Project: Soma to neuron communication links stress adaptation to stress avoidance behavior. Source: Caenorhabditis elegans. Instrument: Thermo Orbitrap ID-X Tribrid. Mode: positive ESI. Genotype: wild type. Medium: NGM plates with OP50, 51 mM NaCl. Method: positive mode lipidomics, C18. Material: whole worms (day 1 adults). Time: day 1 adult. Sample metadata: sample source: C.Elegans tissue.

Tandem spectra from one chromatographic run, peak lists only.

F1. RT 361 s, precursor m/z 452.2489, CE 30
HIGH, over 30%: [52.0500 312.3248 352.3524]

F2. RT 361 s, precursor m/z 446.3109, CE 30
HIGH, over 30%: [88.1119 102.1271]
MID, 10 to 30%: [229.7535 328.1692]

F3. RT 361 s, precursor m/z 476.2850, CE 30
HIGH, over 30%: [347.1771 403.2385]
MID, 10 to 30%: [72.0257 88.1120 291.1145 337.8129 459.2903]

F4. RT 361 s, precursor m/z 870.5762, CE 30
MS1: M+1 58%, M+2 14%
HIGH, over 30%: [184.0732]
LOW, up to 10%: [120.0271 441.7795 687.4921 835.4457]

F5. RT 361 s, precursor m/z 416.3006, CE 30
HIGH, over 30%: [83.0859 88.1118 116.1282 128.8799 271.3385]

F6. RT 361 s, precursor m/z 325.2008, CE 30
HIGH, over 30%: [89.8881 103.0167 121.1635 129.8587 141.9468]

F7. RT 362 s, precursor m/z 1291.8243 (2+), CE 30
HIGH, over 30%: [1291.8279]
MID, 10 to 30%: [184.1688 202.1076 216.1237 298.2014 385.2687 499.2998]
LOW, up to 10%: [254.1606 284.1843 285.1812 467.3486 485.2866 500.3090 650.4404 668.4464 782.4684 1043.1808 1100.2115 1244.4755 1721.1932 2116.3140 2399.5400]

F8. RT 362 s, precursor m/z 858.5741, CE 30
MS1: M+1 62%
HIGH, over 30%: [184.0730]
LOW, up to 10%: [184.0523]

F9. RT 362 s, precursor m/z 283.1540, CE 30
HIGH, over 30%: [125.2740 151.6386 188.8215]

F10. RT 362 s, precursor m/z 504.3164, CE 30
HIGH, over 30%: [80.9361 88.1118 347.1751 403.2363]

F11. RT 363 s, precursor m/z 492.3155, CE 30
HIGH, over 30%: [88.1121 99.0439 102.1276 194.0047 277.2553 408.0693]

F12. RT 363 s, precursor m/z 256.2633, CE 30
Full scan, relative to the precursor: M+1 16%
HIGH, over 30%: [256.2629]
MID, 10 to 30%: [53.0730 108.9906 111.0804 194.0135]
